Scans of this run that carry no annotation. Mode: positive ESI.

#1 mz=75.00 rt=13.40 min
51.0199/18 53.0019/10 59.0490/100 60.0471/18 60.0812/9 61.0282/7 69.0430/31 70.0629/18 72.0807/13 73.0655/14

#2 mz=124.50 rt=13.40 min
58.0654/47 59.0499/25 59.0735/15 65.0400/15 72.0821/10 73.0658/20 77.0391/14 118.0875/100 121.0307/14 122.0977/10

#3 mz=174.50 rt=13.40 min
59.0498/32 73.0652/49 117.0594/33 133.0635/59 135.0435/48 135.1037/40 149.0246/100 163.0392/37 170.0981/44 172.1063/34

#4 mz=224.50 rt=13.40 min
55.0542/38 67.0541/43 81.0698/48 95.0858/79 109.1014/38 149.0229/59 175.1482/100 193.1594/71 205.1588/55 211.1694/52

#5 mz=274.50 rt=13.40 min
57.0696/2 121.0270/3 149.0225/100 150.0255/15 201.0447/2 205.0838/7 256.2988/2 266.1519/17 267.1550/5 270.2777/3

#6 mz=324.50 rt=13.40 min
98.9827/17 112.8951/38 114.8932/17 179.1084/20 228.2365/20 317.1153/29 318.2758/62 319.2830/27 320.2971/100 321.3009/39

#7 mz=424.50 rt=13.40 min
112.8962/22 135.0808/31 149.0247/20 179.1068/83 223.1333/100 267.1567/16 383.2655/18 401.1649/38 409.2743/16 422.2539/30

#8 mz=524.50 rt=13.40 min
147.0633/14 281.0477/100 282.0480/23 283.0506/16 326.9630/14 415.0309/21 503.1065/30 504.1139/15 519.1297/21 520.1293/27

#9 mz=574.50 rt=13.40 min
112.8941/100 221.0853/92 535.2025/70 554.2509/78 558.0900/57 560.4201/97 563.2484/65 567.2611/64 567.3564/68 572.3279/58

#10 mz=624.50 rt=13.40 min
221.0844/21 267.0026/13 281.0513/20 355.0701/75 356.0750/28 357.0695/18 610.1863/100 611.1855/73 612.1854/50 613.1855/21

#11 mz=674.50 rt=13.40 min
341.0175/46 355.0700/36 429.0906/100 430.0919/40 651.3399/40 656.3920/40 657.2279/30 658.2357/42 659.3358/52 665.3515/26

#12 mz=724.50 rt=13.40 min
262.7599/53 338.6837/50 383.1759/62 701.3964/51 705.1265/78 711.4017/45 711.4820/73 714.3285/76 716.3783/100 717.2982/48

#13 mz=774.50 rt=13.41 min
505.0945/40 751.6053/39 758.2252/90 758.4362/47 759.2241/100 760.2196/76 762.2103/63 764.3786/47 767.4892/41 770.4069/47

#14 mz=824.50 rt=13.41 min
355.0637/58 708.3975/73 803.3774/73 805.2764/72 807.5372/72 812.4177/100 813.3666/100 815.3913/73 816.4384/55 817.4060/55

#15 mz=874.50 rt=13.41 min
366.1356/96 558.4845/93 657.2388/87 744.3450/71 851.4193/68 851.7680/69 852.5323/69 859.1179/69 867.4584/100 872.3885/97

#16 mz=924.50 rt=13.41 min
366.1388/52 657.2333/56 694.3765/61 708.3631/41 902.5891/38 906.2440/53 907.2641/43 909.4714/40 921.4901/51 921.9980/100

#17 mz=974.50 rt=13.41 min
204.0842/60 366.1388/100 657.2393/76 898.2015/92 953.2652/63 956.4920/63 962.4370/59 963.5549/55 966.5390/59 969.4379/57

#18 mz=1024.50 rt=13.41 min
204.0868/62 657.2390/79 1003.5909/60 1003.7661/60 1008.0778/75 1010.0657/100 1012.4973/75 1017.3384/75 1017.5167/63 1020.1332/60

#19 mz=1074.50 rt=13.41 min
366.1353/100 657.2286/78 658.2357/76 1053.0524/78 1054.1525/56 1062.5972/91 1063.2156/51 1063.5653/73 1067.7504/56 1068.7042/74

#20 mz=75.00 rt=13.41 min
53.0020/14 53.0377/9 55.0533/11 58.0651/12 59.0498/100 61.0323/15 69.0453/28 70.0603/19 72.0459/5 72.0801/12

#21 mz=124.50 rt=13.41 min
58.0657/72 59.0504/42 59.0731/17 65.0394/27 73.0654/36 77.0392/17 93.0591/17 118.0873/100 121.0290/22 122.0966/17

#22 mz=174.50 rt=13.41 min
73.0658/41 91.0528/27 130.0654/29 135.0438/61 135.1029/35 149.0227/100 150.0249/28 163.0393/44 167.0917/28 170.0965/41

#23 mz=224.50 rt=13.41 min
67.0533/43 81.0691/53 83.0847/35 95.0849/82 109.1001/43 149.0224/58 175.1460/100 193.1580/76 205.1579/69 211.1672/53

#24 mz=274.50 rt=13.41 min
57.0704/4 149.0228/100 150.0259/17 205.0865/9 250.1805/4 251.1792/4 256.3012/3 266.1527/17 268.1543/4 270.2729/4

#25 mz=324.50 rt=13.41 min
98.9833/20 112.8948/31 179.1059/22 197.9262/23 199.1684/20 311.2163/21 317.1186/36 318.2828/62 319.2856/30 320.2957/100

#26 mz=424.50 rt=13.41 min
112.8943/14 135.0792/32 149.0226/18 179.1051/89 223.1312/100 224.1349/13 401.1616/20 405.2222/12 409.1799/13 422.2505/26

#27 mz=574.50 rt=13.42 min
112.8952/47 222.0864/40 370.1187/55 534.2019/53 551.3021/52 552.3233/41 561.3025/45 561.4213/61 565.3027/78 569.3095/100

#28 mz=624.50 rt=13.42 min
221.0843/21 281.0499/13 355.0678/66 356.0674/22 357.0652/12 610.1828/100 611.1787/61 612.1757/47 613.1847/18 614.1813/11

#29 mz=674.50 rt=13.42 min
341.0153/69 355.0664/95 429.0859/100 430.0842/60 431.0853/47 657.2461/74 659.2543/36 668.3691/56 669.3444/40 672.3832/68

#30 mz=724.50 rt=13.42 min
701.3533/96 702.4067/81 705.4365/87 707.3572/70 710.3919/52 712.3419/91 713.3176/82 716.3292/53 716.4272/58 720.5052/100

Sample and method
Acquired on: TripleTOF 5600+
Run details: run type: blank; method: SWATH positive mode
Dataset: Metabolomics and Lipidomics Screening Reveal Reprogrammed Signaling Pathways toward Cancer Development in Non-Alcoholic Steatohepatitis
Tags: NASH, HCC, Cancer, Metabolomics
